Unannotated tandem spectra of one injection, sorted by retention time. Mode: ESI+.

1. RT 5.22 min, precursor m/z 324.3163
- [88.081] 19
- [97.072] 7
- [142.098] 8
- [156.116] 23
- [170.132] 21
- [184.150] 18
- [198.167] 12
- [212.184] 8
- [254.233] 8
- [324.316] 100

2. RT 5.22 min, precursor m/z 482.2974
- [364.313] 100
- [365.316] 25
- [400.291] 25
- [401.294] 6
- [402.289] 8
- [446.319] 15

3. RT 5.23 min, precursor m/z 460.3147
- [102.063] 4
- [162.091] 11
- [364.313] 100
- [365.316] 27
- [392.309] 41
- [393.312] 11
- [400.291] 29
- [401.295] 8
- [402.289] 10
- [428.287] 11

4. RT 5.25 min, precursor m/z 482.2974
- [364.313] 100
- [365.316] 25
- [400.291] 13
- [402.289] 4
- [446.319] 14

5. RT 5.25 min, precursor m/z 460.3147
- [102.062] 4
- [162.091] 9
- [364.313] 100
- [365.316] 25
- [392.309] 39
- [393.313] 11
- [400.291] 22
- [401.295] 6
- [402.289] 8
- [428.287] 8

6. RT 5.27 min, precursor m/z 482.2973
- [364.313] 100
- [365.317] 24
- [400.291] 14
- [402.289] 5
- [446.319] 13

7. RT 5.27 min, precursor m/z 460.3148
- [162.091] 10
- [364.313] 100
- [365.317] 25
- [392.309] 39
- [393.313] 11
- [400.292] 23
- [401.295] 6
- [402.290] 8
- [428.287] 9

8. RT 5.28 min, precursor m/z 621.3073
- [477.987] 6
- [535.269] 100
- [536.272] 37
- [537.275] 7
- [540.004] 16
- [558.016] 5
- [621.307] 82

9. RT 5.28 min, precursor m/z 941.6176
- [364.313] 22
- [365.317] 6
- [446.320] 100
- [447.323] 27
- [482.298] 29
- [483.301] 8
- [484.296] 9

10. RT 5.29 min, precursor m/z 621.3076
- [535.269] 100
- [536.272] 38
- [537.275] 7
- [540.005] 7
- [621.307] 73

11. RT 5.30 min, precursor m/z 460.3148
- [162.091] 9
- [364.313] 100
- [365.317] 25
- [392.309] 41
- [393.312] 11
- [400.291] 13
- [402.289] 4
- [428.287] 5

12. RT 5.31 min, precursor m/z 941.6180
- [364.313] 23
- [365.317] 5
- [446.319] 100
- [447.323] 26
- [482.297] 24
- [483.301] 6
- [484.295] 7

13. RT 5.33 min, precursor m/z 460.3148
- [162.091] 7
- [364.313] 100
- [365.316] 27
- [392.310] 41
- [393.312] 10
- [400.292] 10
- [428.288] 5

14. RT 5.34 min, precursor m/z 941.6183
- [173.110] 7
- [364.314] 28
- [365.316] 7
- [446.320] 100
- [447.322] 26
- [478.274] 6
- [482.297] 21
- [483.298] 5
- [621.310] 8
- [939.551] 6

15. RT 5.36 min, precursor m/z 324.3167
- [242.233] 100
- [243.237] 17
- [324.316] 19

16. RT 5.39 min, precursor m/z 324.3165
- [242.233] 100
- [243.237] 16
- [324.316] 18

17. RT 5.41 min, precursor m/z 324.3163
- [242.233] 100
- [243.236] 14
- [324.316] 18

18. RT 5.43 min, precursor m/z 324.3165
- [242.233] 100
- [243.236] 14
- [324.316] 19

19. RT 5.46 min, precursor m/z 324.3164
- [242.233] 100
- [243.237] 16
- [324.316] 17

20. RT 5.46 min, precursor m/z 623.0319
- [310.300] 100
- [311.303] 36
- [393.964] 14
- [455.984] 12
- [475.990] 14
- [477.986] 25
- [535.269] 13
- [540.003] 66
- [558.016] 25
- [623.032] 84

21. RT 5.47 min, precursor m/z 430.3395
- [83.054] 7
- [100.083] 15
- [245.211] 7
- [263.223] 9
- [280.251] 18
- [312.279] 13
- [362.333] 100
- [363.337] 26
- [394.360] 27
- [398.311] 11

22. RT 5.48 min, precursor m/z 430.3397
- [100.083] 13
- [105.041] 7
- [245.212] 7
- [280.252] 15
- [312.279] 11
- [362.333] 100
- [363.338] 24
- [394.361] 30
- [395.364] 8
- [398.312] 13

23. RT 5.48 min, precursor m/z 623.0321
- [310.300] 96
- [311.303] 36
- [393.964] 15
- [415.965] 9
- [455.984] 14
- [475.990] 16
- [477.986] 29
- [540.004] 81
- [558.015] 23
- [623.031] 100

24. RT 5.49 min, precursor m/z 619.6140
- [310.300] 100
- [311.303] 21
- [393.964] 11
- [413.971] 7
- [415.967] 8
- [455.982] 10
- [475.990] 12
- [477.986] 22
- [540.004] 60
- [558.016] 19

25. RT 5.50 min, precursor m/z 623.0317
- [310.300] 67
- [311.303] 24
- [393.964] 16
- [413.971] 11
- [455.982] 14
- [475.990] 16
- [477.985] 30
- [540.005] 80
- [558.015] 24
- [623.031] 100

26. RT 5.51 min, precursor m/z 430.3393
- [83.054] 9
- [95.055] 10
- [100.083] 13
- [280.251] 18
- [312.279] 10
- [362.334] 100
- [363.338] 29
- [394.361] 31
- [395.365] 8
- [398.310] 13

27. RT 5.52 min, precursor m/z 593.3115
- [117.043] 6
- [477.224] 5
- [533.253] 33
- [534.254] 10
- [550.257] 19
- [551.263] 37
- [552.267] 16
- [575.298] 5
- [591.388] 4
- [593.311] 100

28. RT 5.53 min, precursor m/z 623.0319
- [310.300] 50
- [311.303] 20
- [393.964] 22
- [415.967] 14
- [455.983] 18
- [475.990] 20
- [477.985] 34
- [540.004] 87
- [558.015] 29
- [623.032] 100

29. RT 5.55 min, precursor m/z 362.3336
- [83.054] 9
- [95.055] 8
- [97.072] 5
- [105.041] 100
- [106.045] 8
- [109.073] 7
- [122.070] 13
- [256.250] 6
- [360.317] 25
- [362.333] 24

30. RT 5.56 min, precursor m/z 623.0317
- [310.300] 60
- [311.304] 20
- [393.964] 18
- [413.971] 12
- [455.983] 16
- [475.990] 18
- [477.985] 31
- [540.004] 81
- [558.015] 27
- [623.031] 100

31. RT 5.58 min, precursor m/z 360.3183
- [95.056] 6
- [105.042] 100
- [106.045] 10
- [122.070] 15
- [256.250] 5
- [360.318] 22

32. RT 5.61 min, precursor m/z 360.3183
- [95.056] 5
- [105.042] 100
- [106.045] 8
- [122.070] 17
- [256.250] 5
- [360.319] 30

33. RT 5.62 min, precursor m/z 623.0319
- [393.964] 16
- [413.971] 11
- [415.967] 11
- [455.983] 15
- [475.991] 17
- [477.986] 30
- [540.004] 80
- [541.008] 9
- [558.015] 25
- [623.032] 100

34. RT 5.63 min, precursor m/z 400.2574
- [105.042] 9
- [237.111] 15
- [238.115] 3
- [252.125] 13
- [315.165] 6
- [322.207] 34
- [323.210] 8
- [330.174] 3
- [383.323] 4
- [400.257] 100

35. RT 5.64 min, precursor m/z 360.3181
- [83.054] 4
- [95.055] 6
- [105.042] 100
- [106.045] 9
- [109.073] 6
- [122.070] 18
- [256.251] 6
- [360.318] 23

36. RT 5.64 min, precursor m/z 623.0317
- [331.945] 10
- [393.964] 17
- [413.971] 11
- [415.967] 11
- [455.983] 15
- [475.990] 18
- [477.986] 33
- [540.005] 83
- [558.015] 29
- [623.032] 100

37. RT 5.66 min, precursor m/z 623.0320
- [393.964] 18
- [413.972] 11
- [415.967] 11
- [455.983] 17
- [475.989] 19
- [477.985] 32
- [540.004] 90
- [541.007] 10
- [558.015] 29
- [623.032] 100

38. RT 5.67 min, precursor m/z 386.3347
- [105.041] 29
- [106.045] 2
- [109.074] 3
- [122.070] 6
- [123.091] 2
- [135.092] 2
- [149.110] 2
- [304.253] 18
- [305.256] 3
- [386.335] 100

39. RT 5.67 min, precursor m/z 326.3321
- [88.044] 2
- [102.062] 2
- [256.250] 41
- [257.253] 7
- [326.332] 100

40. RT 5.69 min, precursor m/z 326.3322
- [88.045] 3
- [102.063] 3
- [158.132] 2
- [256.250] 45
- [257.253] 7
- [326.332] 100

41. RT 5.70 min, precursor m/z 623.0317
- [331.944] 10
- [393.965] 16
- [413.970] 12
- [415.967] 11
- [455.983] 15
- [475.990] 17
- [477.985] 30
- [540.004] 82
- [558.016] 27
- [623.031] 100

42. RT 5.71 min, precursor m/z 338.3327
- [256.250] 100
- [257.253] 18
- [338.332] 19

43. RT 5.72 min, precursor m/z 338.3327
- [256.250] 100
- [257.253] 18
- [338.332] 19

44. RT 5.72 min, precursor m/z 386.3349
- [105.041] 21
- [106.045] 2
- [122.070] 5
- [123.091] 2
- [163.126] 3
- [177.144] 3
- [259.230] 2
- [304.253] 14
- [305.255] 3
- [386.335] 100

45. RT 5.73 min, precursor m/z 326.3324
- [88.045] 2
- [102.063] 3
- [256.249] 42
- [257.253] 7
- [326.332] 100

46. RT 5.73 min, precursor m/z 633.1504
- [223.047] 8
- [298.299] 12
- [299.052] 5
- [301.049] 5
- [338.333] 6
- [355.061] 7
- [356.062] 7
- [357.060] 15
- [358.060] 5
- [633.150] 100

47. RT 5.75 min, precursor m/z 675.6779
- [256.250] 15
- [338.333] 100
- [339.336] 25

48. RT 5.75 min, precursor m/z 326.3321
- [88.045] 2
- [102.063] 2
- [158.132] 2
- [256.250] 40
- [257.253] 8
- [326.332] 100

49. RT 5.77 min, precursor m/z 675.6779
- [256.250] 16
- [338.333] 100
- [339.336] 26

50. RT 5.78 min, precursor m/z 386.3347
- [105.041] 2
- [109.073] 1
- [123.090] 2
- [135.093] 2
- [163.127] 3
- [177.145] 3
- [189.145] 2
- [304.253] 17
- [305.257] 4
- [386.335] 100

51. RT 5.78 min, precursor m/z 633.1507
- [223.046] 10
- [225.041] 6
- [284.999] 5
- [286.996] 6
- [299.050] 7
- [301.049] 7
- [355.061] 9
- [356.061] 8
- [357.059] 17
- [633.150] 100

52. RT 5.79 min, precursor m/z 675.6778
- [256.250] 16
- [338.333] 100
- [339.336] 25

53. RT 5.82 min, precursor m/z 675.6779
- [256.250] 18
- [338.333] 100
- [339.336] 25

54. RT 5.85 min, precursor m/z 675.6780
- [256.250] 17
- [338.333] 100
- [339.336] 25

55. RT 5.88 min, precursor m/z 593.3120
- [117.043] 9
- [461.229] 9
- [533.253] 53
- [534.256] 16
- [551.262] 12
- [552.266] 6
- [575.300] 100
- [576.304] 42
- [577.309] 10
- [593.311] 17

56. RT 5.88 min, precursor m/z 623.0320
- [393.964] 17
- [413.970] 11
- [415.967] 10
- [455.983] 16
- [475.990] 18
- [477.985] 31
- [540.004] 88
- [541.006] 9
- [558.016] 29
- [623.032] 100

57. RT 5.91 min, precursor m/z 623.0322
- [393.964] 17
- [413.970] 11
- [415.967] 12
- [455.984] 16
- [475.990] 19
- [477.985] 32
- [540.004] 82
- [558.015] 26
- [583.290] 11
- [623.032] 100

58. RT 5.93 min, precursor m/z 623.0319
- [331.944] 10
- [393.963] 19
- [413.971] 12
- [415.967] 13
- [455.984] 16
- [475.990] 17
- [477.985] 33
- [540.004] 83
- [558.016] 27
- [623.032] 100

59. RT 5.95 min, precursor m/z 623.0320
- [393.965] 14
- [413.972] 9
- [415.966] 10
- [455.984] 13
- [475.991] 15
- [477.986] 27
- [540.004] 72
- [541.007] 9
- [558.016] 24
- [623.032] 100

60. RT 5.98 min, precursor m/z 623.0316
- [312.316] 33
- [331.944] 10
- [393.963] 17
- [413.972] 11
- [455.984] 15
- [475.990] 17
- [477.986] 30
- [540.004] 85
- [558.016] 27
- [623.032] 100

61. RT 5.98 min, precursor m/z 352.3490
- [270.266] 100
- [271.270] 17
- [352.349] 26

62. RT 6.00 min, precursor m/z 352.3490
- [270.266] 100
- [271.270] 17
- [352.349] 23

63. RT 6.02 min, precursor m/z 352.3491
- [270.266] 100
- [271.270] 18
- [352.349] 22

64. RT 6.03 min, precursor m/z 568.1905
- [223.047] 35
- [225.027] 24
- [237.064] 100
- [238.065] 21
- [281.039] 25
- [284.998] 29
- [299.051] 79
- [300.051] 22
- [355.061] 63
- [356.062] 21

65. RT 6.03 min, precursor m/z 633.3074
- [531.235] 6
- [533.253] 18
- [549.282] 8
- [575.301] 22
- [576.306] 7
- [591.260] 65
- [592.263] 28
- [593.275] 58
- [594.279] 17
- [633.307] 100

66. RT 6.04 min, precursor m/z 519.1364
- [147.042] 14
- [149.022] 34
- [167.034] 33
- [225.027] 13
- [281.039] 33
- [299.051] 100
- [300.052] 25
- [301.049] 14
- [344.968] 25
- [516.474] 21

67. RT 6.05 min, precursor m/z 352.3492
- [270.266] 100
- [271.269] 17
- [352.349] 24

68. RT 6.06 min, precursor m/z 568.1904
- [223.047] 35
- [225.026] 22
- [237.064] 100
- [238.065] 22
- [281.038] 28
- [284.998] 29
- [299.051] 87
- [300.051] 23
- [355.061] 58
- [356.061] 21

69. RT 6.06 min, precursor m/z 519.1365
- [147.042] 14
- [149.022] 33
- [167.034] 37
- [225.027] 14
- [281.039] 31
- [299.050] 100
- [300.052] 26
- [301.049] 18
- [344.967] 29
- [516.475] 24

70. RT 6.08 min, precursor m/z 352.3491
- [270.266] 100
- [271.270] 17
- [352.349] 21

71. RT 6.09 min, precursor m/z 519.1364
- [105.041] 17
- [149.021] 13
- [167.035] 21
- [225.027] 11
- [281.039] 11
- [299.050] 65
- [300.051] 17
- [344.967] 17
- [516.475] 100
- [517.476] 50

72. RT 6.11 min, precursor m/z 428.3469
- [103.025] 3
- [105.041] 48
- [106.045] 4
- [111.016] 7
- [214.105] 7
- [306.269] 5
- [382.340] 3
- [410.335] 11
- [411.346] 3
- [428.347] 100

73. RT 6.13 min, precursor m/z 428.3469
- [105.041] 69
- [111.016] 8
- [122.070] 4
- [148.053] 5
- [149.110] 4
- [214.107] 7
- [306.269] 4
- [410.337] 10
- [412.353] 4
- [428.347] 100

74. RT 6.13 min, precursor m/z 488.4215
- [100.046] 1
- [105.041] 2
- [186.108] 1
- [200.125] 4
- [212.125] 5
- [384.355] 1
- [444.378] 1
- [485.356] 10
- [486.363] 7
- [488.422] 100

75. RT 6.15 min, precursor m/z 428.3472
- [105.041] 76
- [106.044] 7
- [111.016] 9
- [122.071] 6
- [148.052] 14
- [214.105] 10
- [410.338] 12
- [411.341] 6
- [412.351] 8
- [428.347] 100

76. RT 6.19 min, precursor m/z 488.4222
- [100.081] 1
- [105.041] 4
- [186.110] 1
- [200.125] 3
- [212.128] 5
- [384.356] 2
- [444.376] 3
- [485.355] 16
- [486.361] 8
- [488.422] 100

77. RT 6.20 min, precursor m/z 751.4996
- [311.248] 5
- [495.290] 70
- [496.293] 19
- [497.294] 4
- [751.499] 100

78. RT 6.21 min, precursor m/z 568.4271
- [119.059] 40
- [121.075] 31
- [133.077] 31
- [145.078] 35
- [147.093] 30
- [159.095] 35
- [173.112] 30
- [311.248] 100
- [476.362] 40
- [565.478] 30

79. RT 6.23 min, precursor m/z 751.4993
- [311.247] 5
- [495.290] 71
- [496.293] 20
- [497.295] 4
- [751.499] 100

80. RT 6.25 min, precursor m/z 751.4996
- [311.248] 4
- [495.290] 70
- [496.294] 18
- [497.294] 4
- [751.499] 100

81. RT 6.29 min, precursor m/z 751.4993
- [311.248] 4
- [495.290] 66
- [496.293] 19
- [497.294] 3
- [751.499] 100

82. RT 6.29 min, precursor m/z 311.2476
- [69.036] 42
- [81.038] 47
- [83.054] 51
- [93.040] 48
- [95.056] 69
- [97.072] 45
- [107.057] 40
- [121.074] 64
- [135.093] 43
- [311.247] 100

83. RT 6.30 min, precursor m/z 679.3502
- [563.301] 36
- [573.286] 100
- [574.289] 47
- [593.312] 36
- [607.291] 54
- [608.293] 20
- [649.303] 49
- [661.340] 67
- [662.342] 34
- [679.351] 40

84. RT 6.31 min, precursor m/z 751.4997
- [311.248] 4
- [495.290] 67
- [496.293] 17
- [497.295] 4
- [751.499] 100

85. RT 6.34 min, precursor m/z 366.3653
- [284.283] 100
- [285.286] 19
- [366.365] 27

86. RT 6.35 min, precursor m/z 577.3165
- [435.249] 2
- [507.273] 6
- [533.252] 3
- [534.259] 3
- [535.268] 58
- [536.271] 22
- [537.275] 4
- [575.300] 3
- [577.316] 100

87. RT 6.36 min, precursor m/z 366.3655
- [284.283] 100
- [285.286] 19
- [366.365] 23

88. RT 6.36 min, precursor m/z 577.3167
- [507.273] 6
- [534.260] 3
- [535.269] 62
- [536.272] 24
- [537.274] 4
- [577.316] 100

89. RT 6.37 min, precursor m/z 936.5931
- [164.086] 84
- [264.110] 44
- [500.334] 35
- [501.338] 12
- [528.330] 68
- [529.333] 23
- [655.432] 100
- [656.435] 42
- [782.534] 69
- [783.537] 34

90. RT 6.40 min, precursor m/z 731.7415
- [284.283] 11
- [366.366] 100
- [367.369] 28

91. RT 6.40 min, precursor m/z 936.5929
- [164.086] 85
- [264.110] 45
- [500.334] 38
- [501.338] 11
- [528.330] 71
- [529.333] 24
- [655.432] 100
- [656.436] 43
- [782.534] 71
- [783.537] 37

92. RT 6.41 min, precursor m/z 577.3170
- [435.250] 4
- [507.273] 10
- [535.269] 87
- [536.272] 34
- [537.275] 6
- [577.317] 100

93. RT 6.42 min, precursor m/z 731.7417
- [284.283] 12
- [366.366] 100
- [367.369] 27

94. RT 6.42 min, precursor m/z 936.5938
- [164.086] 82
- [264.110] 45
- [500.335] 37
- [501.338] 12
- [528.330] 69
- [529.334] 24
- [655.433] 100
- [656.436] 43
- [782.535] 75
- [783.538] 36

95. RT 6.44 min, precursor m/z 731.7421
- [284.283] 12
- [366.366] 100
- [367.369] 28

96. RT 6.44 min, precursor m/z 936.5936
- [164.086] 82
- [264.110] 44
- [500.335] 38
- [501.338] 11
- [528.330] 70
- [529.334] 23
- [655.432] 100
- [656.436] 43
- [782.534] 70
- [783.537] 37

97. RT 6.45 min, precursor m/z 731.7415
- [284.283] 12
- [366.366] 100
- [367.369] 28

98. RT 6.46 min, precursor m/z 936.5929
- [164.086] 88
- [264.110] 48
- [500.335] 39
- [501.338] 12
- [528.330] 70
- [529.334] 24
- [655.432] 100
- [656.436] 42
- [782.534] 71
- [783.538] 37

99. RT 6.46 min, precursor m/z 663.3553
- [535.269] 28
- [536.272] 10
- [575.301] 10
- [576.305] 5
- [577.316] 58
- [578.320] 24
- [579.323] 4
- [621.307] 12
- [622.311] 5
- [663.356] 100

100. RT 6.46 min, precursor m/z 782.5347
- [164.086] 100
- [165.089] 9
- [264.110] 51
- [500.335] 27
- [501.335] 9
- [528.331] 38
- [529.333] 12
- [655.433] 32
- [656.437] 18
- [782.534] 25

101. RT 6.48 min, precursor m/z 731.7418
- [284.283] 14
- [366.366] 100
- [367.369] 27

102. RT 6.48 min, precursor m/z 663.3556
- [535.268] 30
- [536.272] 11
- [575.301] 12
- [576.304] 5
- [577.317] 64
- [578.319] 27
- [579.323] 5
- [621.307] 12
- [622.311] 6
- [663.355] 100

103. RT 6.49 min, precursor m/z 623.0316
- [393.964] 18
- [413.971] 11
- [415.967] 11
- [455.984] 14
- [475.989] 17
- [477.986] 34
- [540.004] 84
- [541.008] 11
- [558.016] 29
- [623.032] 100

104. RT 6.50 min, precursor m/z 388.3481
- [83.053] 23
- [107.058] 21
- [109.074] 22
- [121.074] 37
- [135.091] 25
- [149.000] 21
- [275.257] 22
- [310.295] 34
- [372.262] 29
- [388.348] 100

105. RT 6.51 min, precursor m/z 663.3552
- [535.269] 35
- [536.272] 13
- [575.301] 13
- [576.305] 6
- [577.317] 69
- [578.320] 28
- [579.322] 6
- [621.307] 12
- [622.311] 5
- [663.355] 100

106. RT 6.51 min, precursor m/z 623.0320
- [331.945] 9
- [393.964] 18
- [413.971] 11
- [415.967] 10
- [455.983] 14
- [475.990] 16
- [477.986] 28
- [540.004] 80
- [558.015] 27
- [623.032] 100

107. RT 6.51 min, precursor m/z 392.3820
- [83.054] 10
- [97.072] 9
- [100.046] 5
- [109.072] 5
- [121.075] 6
- [135.092] 7
- [149.109] 5
- [275.260] 5
- [310.300] 11
- [392.382] 100

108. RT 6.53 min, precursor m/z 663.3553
- [535.269] 35
- [536.271] 13
- [575.301] 15
- [576.304] 6
- [577.317] 70
- [578.320] 29
- [579.323] 5
- [621.308] 12
- [622.309] 5
- [663.354] 100

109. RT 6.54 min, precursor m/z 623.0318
- [393.964] 17
- [413.970] 9
- [415.966] 10
- [455.983] 14
- [475.989] 16
- [477.986] 29
- [540.004] 78
- [541.007] 8
- [558.014] 23
- [623.032] 100

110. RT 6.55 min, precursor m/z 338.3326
- [74.064] 16
- [83.054] 11
- [95.055] 10
- [97.071] 8
- [109.074] 8
- [135.093] 16
- [167.972] 23
- [256.249] 100
- [257.252] 20
- [338.332] 23

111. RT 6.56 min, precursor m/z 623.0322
- [393.964] 17
- [413.971] 11
- [415.966] 11
- [455.983] 16
- [475.990] 17
- [477.985] 29
- [540.004] 83
- [541.006] 10
- [558.015] 27
- [623.031] 100

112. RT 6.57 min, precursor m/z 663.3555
- [533.251] 10
- [535.268] 31
- [536.272] 15
- [575.300] 51
- [576.303] 21
- [577.316] 81
- [578.318] 34
- [579.321] 6
- [621.307] 8
- [663.354] 100

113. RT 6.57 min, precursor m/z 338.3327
- [74.064] 12
- [83.055] 11
- [95.055] 14
- [121.075] 15
- [135.092] 13
- [167.972] 91
- [256.249] 100
- [257.251] 21
- [312.317] 9
- [338.332] 29

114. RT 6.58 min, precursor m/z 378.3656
- [154.101] 4
- [180.118] 3
- [193.990] 2
- [296.284] 4
- [298.298] 11
- [299.300] 2
- [308.285] 7
- [309.291] 2
- [376.350] 3
- [378.366] 100

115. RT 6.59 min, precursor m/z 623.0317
- [393.964] 15
- [413.969] 8
- [415.967] 10
- [455.983] 13
- [475.990] 15
- [477.985] 29
- [540.004] 78
- [541.005] 8
- [558.015] 25
- [623.031] 100

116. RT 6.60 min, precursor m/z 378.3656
- [154.100] 4
- [180.118] 10
- [194.135] 6
- [284.283] 5
- [296.282] 5
- [298.299] 40
- [299.302] 4
- [308.285] 8
- [376.350] 17
- [378.366] 100

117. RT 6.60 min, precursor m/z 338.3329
- [83.054] 6
- [95.055] 6
- [97.071] 6
- [135.092] 8
- [167.972] 100
- [168.976] 14
- [169.969] 8
- [256.250] 47
- [336.171] 8
- [338.333] 15

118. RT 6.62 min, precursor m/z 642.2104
- [223.048] 21
- [237.064] 80
- [238.065] 17
- [284.997] 29
- [299.051] 46
- [355.061] 100
- [356.062] 37
- [357.060] 19
- [359.020] 23
- [371.092] 15

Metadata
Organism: Moorena bouillonii
Mass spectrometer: impact HD
Sample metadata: shrimp association: shrimp; latitude and longitude as deposited: 13.60 N, 144.84 E; material: cyanobacterial biomass; setting: Guam; extract: dichloromethane-methanol (2:1)
Project: Moorena bouillonii extracts
Repository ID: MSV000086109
